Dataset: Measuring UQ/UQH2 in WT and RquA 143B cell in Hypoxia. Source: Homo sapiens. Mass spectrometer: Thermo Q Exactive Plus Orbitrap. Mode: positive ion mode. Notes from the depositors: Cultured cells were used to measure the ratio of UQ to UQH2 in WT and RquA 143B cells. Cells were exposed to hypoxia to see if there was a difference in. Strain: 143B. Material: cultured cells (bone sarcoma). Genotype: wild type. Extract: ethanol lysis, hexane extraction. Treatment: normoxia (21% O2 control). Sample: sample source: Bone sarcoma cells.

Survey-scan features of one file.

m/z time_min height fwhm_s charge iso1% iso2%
883.496 9.73 1.5e5 1 1 76 98
895.492 9.73 1.4e5 2 1 82 -
894.488 9.73 1.4e5 1 - - -
854.998 9.73 1.4e5 3 - - -
869.998 9.73 1.2e5 2 2 149 -
698.903 9.73 1.2e5 2 2 81 -
839.998 9.73 1.2e5 1 - - -
952.422 9.73 1.1e5 1 - - -
875.002 9.73 1.1e5 2 - - -
793.852 9.73 6.2e4 1 - - -
831.495 9.73 1.6e5 1 - - -
827.481 9.73 1.2e5 2 - - -
854.007 9.73 1.2e5 2 - - -
758.038 9.73 9.3e4 2 - - -
742.025 9.73 5.5e4 1 - - -
877.498 9.73 1.7e5 1 - - -
892.488 9.73 1.6e5 2 - - -
858.006 9.73 1.4e5 2 - - -
856.991 9.73 1.4e5 2 - - -
847.997 9.73 1.3e5 1 - - -
747.465 9.73 1.1e5 1 - - -
828.607 9.73 1.1e5 1 - - -
678.527 9.73 7.8e4 2 - - -
880.497 9.73 1.6e5 2 2 57 -
841.996 9.73 1.5e5 2 - - -
766.040 9.73 1.3e5 2 - - -
862.006 9.73 1.3e5 2 - - -
829.979 9.73 1.3e5 2 - - -
698.401 9.73 1.2e5 2 - - -
747.015 9.73 8.9e4 2 - - -
698.515 9.73 8.8e4 5 - - -
856.478 9.74 1.7e5 1 - - -
737.570 9.74 1.4e5 2 - - -
848.003 9.74 1.2e5 2 - - -
893.478 9.74 1.0e5 1 - - -
871.001 9.74 9.1e4 2 - - -
751.028 9.74 6.5e4 1 - - -
664.525 9.74 6.1e4 1 - - -
748.018 9.74 1.4e5 3 - - -
753.034 9.74 1.1e5 2 - - -
820.044 9.74 1.0e5 1 - - -
866.006 9.74 9.7e4 1 - - -
660.880 9.74 7.4e4 1 2 52 -
880.003 9.74 1.0e5 1 - - -
605.822 9.74 6.0e4 2 - - -
628.612 9.74 5.2e4 1 - - -
867.501 9.74 1.6e5 3 - - -
831.481 9.74 1.2e5 1 2 91 -
746.044 9.74 8.6e4 4 - - -
777.031 9.74 1.4e5 1 - - -
843.992 9.74 1.1e5 1 - - -
695.568 9.74 1.0e5 3 - - -
824.010 9.74 7.6e4 1 - - -
600.605 9.74 5.3e4 2 - - -
773.045 9.75 1.7e5 1 - - -
737.584 9.75 1.3e5 1 - - -
873.504 9.75 1.3e5 1 - - -
759.037 9.75 9.9e4 3 - - -
817.564 9.75 1.8e5 2 - - -
871.502 9.75 1.6e5 1 - - -
833.609 9.75 1.5e5 1 - - -
763.028 9.75 1.3e5 1 - - -
846.991 9.75 1.2e5 1 - - -
852.004 9.75 1.0e5 1 - - -
839.482 9.75 1.2e5 2 - - -
758.460 9.75 9.2e4 1 - - -
883.487 9.75 7.8e4 1 - - -
871.514 9.75 9.7e4 2 - - -
897.505 9.75 6.0e4 1 - - -
830.556 9.76 8.2e4 1 - - -
868.993 9.76 6.5e4 1 - - -
850.470 9.76 1.3e5 2 - - -
874.500 9.76 1.1e5 2 - - -
858.499 9.76 9.5e4 2 - - -
749.022 9.76 5.7e4 1 - - -
816.703 9.76 1.6e5 3 - - -
767.036 9.76 1.3e5 1 - - -
877.497 9.76 1.1e5 0 - - -
664.452 9.76 7.9e4 3 - - -
678.531 9.76 7.4e4 1 - - -
849.491 9.76 1.2e5 1 - - -
735.711 9.76 4.3e4 4 - - -
838.625 9.76 1.1e5 3 - - -
632.637 9.76 5.6e4 2 - - -
737.579 9.77 1.1e5 1 - - -
752.041 9.77 5.9e4 1 - - -
785.042 9.77 9.0e4 2 - - -
772.049 9.77 8.5e4 3 - - -
852.495 9.77 8.2e4 1 - - -
845.492 9.77 8.2e4 2 - - -
900.486 9.77 5.4e4 1 - - -
757.557 9.77 1.6e5 4 - - -
788.041 9.77 1.1e5 3 - - -
833.596 9.77 1.0e5 3 - - -
763.033 9.77 6.4e4 2 - - -
686.440 9.77 5.6e4 5 - - -
779.042 9.77 8.9e4 2 - - -
798.039 9.77 7.0e4 1 - - -
776.030 9.78 9.2e4 2 - - -
823.461 9.78 8.0e4 4 - - -
886.520 9.78 7.6e4 3 - - -
753.032 9.78 7.0e4 3 - - -
813.048 9.78 6.6e4 1 - - -
757.566 9.78 1.3e5 1 - - -
799.662 9.78 9.1e4 6 - - -
737.574 9.78 9.4e4 1 - - -
786.039 9.78 6.8e4 2 - - -
692.658 9.78 4.5e4 3 - - -
685.434 9.78 1.2e5 3 - - -
802.486 9.78 7.9e4 1 - - -
660.884 9.78 5.3e4 3 - - -
702.411 9.78 4.9e4 2 - - -
825.594 9.79 5.6e4 1 - - -
752.032 9.79 5.1e4 2 - - -
761.875 9.79 5.1e4 1 - - -
815.576 9.79 4.1e4 1 - - -
861.623 9.79 1.5e5 1 - - -
863.647 9.79 8.8e4 4 - - -
781.026 9.79 8.7e4 1 - - -
726.542 9.79 8.4e4 2 - - -
942.474 9.79 4.5e4 1 - - -
737.583 9.79 1.1e5 8 - - -
838.609 9.79 8.0e4 1 - - -
664.537 9.79 4.1e4 2 - - -
872.505 9.79 6.3e4 3 - - -
855.487 9.79 5.5e4 5 - - -
825.606 9.79 4.5e4 2 - - -
800.624 9.80 1.2e5 4 - - -
794.043 9.80 9.3e4 2 - - -
858.481 9.80 7.0e4 1 - - -
786.046 9.80 5.7e4 3 - - -
839.464 9.80 5.6e4 1 - - -
856.446 9.80 5.0e4 1 - - -
856.594 9.80 4.2e4 1 - - -
799.543 9.80 6.2e4 2 - - -
838.448 9.80 5.2e4 1 - - -
659.376 9.80 4.2e4 6 - - -
731.585 9.81 1.4e5 1 - - -
849.470 9.81 8.4e4 6 - - -
902.518 9.81 5.5e4 3 - - -
844.500 9.81 5.8e4 1 - - -
825.462 9.81 5.2e4 4 - - -
840.452 9.81 5.0e4 6 - - -
857.445 9.81 4.9e4 2 - - -
853.474 9.82 9.4e4 8 - - -
844.482 9.82 4.9e4 2 - - -
783.031 9.82 4.2e4 1 - - -
816.575 9.83 7.2e4 1 1 82 -
839.439 9.83 6.6e4 4 - - -
833.608 9.83 4.9e4 1 - - -
851.478 9.83 1.3e5 10 - - -
861.625 9.83 1.2e5 1 - - -
824.441 9.83 7.8e4 5 - - -
838.451 9.83 7.6e4 5 - - -
723.526 9.83 4.7e4 2 - - -
858.467 9.83 8.4e4 3 1 62 -
607.494 9.83 6.0e4 1 - - -
791.033 9.83 4.5e4 1 - - -
826.466 9.83 4.5e4 7 - - -
877.495 9.83 1.0e5 11 - - -
878.497 9.83 9.5e4 8 - - -
885.553 9.83 7.7e4 3 - - -
856.422 9.84 8.6e4 6 - - -
729.553 9.84 6.2e4 4 - - -
805.603 9.84 6.3e4 2 - - -
885.539 9.84 6.1e4 2 - - -
817.567 9.84 5.2e4 8 - - -
840.575 9.84 4.5e4 1 - - -
848.466 9.84 1.3e5 9 - - -
836.479 9.84 9.8e4 5 - - -
901.508 9.84 5.4e4 6 - - -
859.485 9.84 6.4e4 3 - - -
702.412 9.84 5.3e4 6 - - -
886.517 9.85 7.4e4 2 - - -
805.583 9.85 6.0e4 3 - - -
857.436 9.85 4.8e4 1 - - -
816.567 9.85 6.3e4 1 - - -
801.626 9.85 5.6e4 3 - - -
903.563 9.85 4.5e4 9 - - -
746.296 9.85 5.0e4 2 - - -
723.526 9.85 4.2e4 1 - - -
876.491 9.86 1.5e5 11 - - -
902.531 9.86 4.3e4 2 - - -
874.481 9.86 1.1e5 10 - - -
810.476 9.86 6.0e4 5 - - -
900.491 9.86 5.6e4 5 - - -
808.468 9.86 4.9e4 5 - - -
820.473 9.86 4.5e4 2 1 72 -
816.583 9.86 7.0e4 2 - - -
885.560 9.86 6.6e4 1 - - -
864.484 9.86 5.8e4 6 - - -
846.487 9.87 6.4e4 3 - - -
837.484 9.87 5.7e4 7 - - -
872.515 9.87 4.1e4 1 - - -
875.492 9.87 6.4e4 1 - - -
825.463 9.88 4.2e4 2 - - -
900.499 9.88 4.4e4 1 - - -
776.567 9.89 1.2e5 1 - - -
886.515 9.89 6.5e4 1 - - -
887.532 9.89 5.8e4 4 - - -
664.443 9.89 4.8e4 2 - - -
630.627 9.89 4.3e4 1 - - -
794.045 9.89 4.7e4 6 - - -
777.549 9.90 5.3e4 2 - - -
900.496 9.90 4.8e4 3 - - -
849.482 9.90 5.4e4 1 - - -
803.525 9.90 4.6e4 4 - - -
760.875 9.90 6.7e4 1 - - -
875.495 9.90 5.1e4 1 - - -
729.540 9.90 4.9e4 1 - - -
887.521 9.90 4.9e4 1 - - -
824.441 9.91 6.3e4 1 - - -
631.551 9.91 5.8e4 2 - - -
875.485 9.91 5.4e4 3 - - -
849.477 9.92 5.2e4 4 - - -
766.035 9.92 5.0e4 2 - - -
755.561 9.92 1.1e5 1 - - -
838.639 9.93 8.2e4 1 - - -
864.481 9.93 4.3e4 3 - - -
729.543 9.93 4.4e4 1 - - -
885.556 9.94 5.2e4 2 - - -
885.530 9.94 6.0e4 1 - - -
803.526 9.94 4.7e4 4 - - -
887.525 9.94 6.0e4 2 - - -
840.572 9.94 4.2e4 6 - - -
859.489 9.95 5.7e4 2 - - -
729.549 9.95 4.8e4 1 - - -
664.443 9.95 5.2e4 2 - - -
902.526 9.95 4.3e4 2 - - -
901.510 9.96 5.3e4 5 - - -
885.548 9.96 5.9e4 3 - - -
777.551 9.97 5.8e4 3 - - -
838.612 9.97 8.9e4 2 - - -
816.579 9.97 6.2e4 2 - - -
805.597 9.98 6.1e4 1 - - -
789.620 9.99 1.2e5 1 - - -
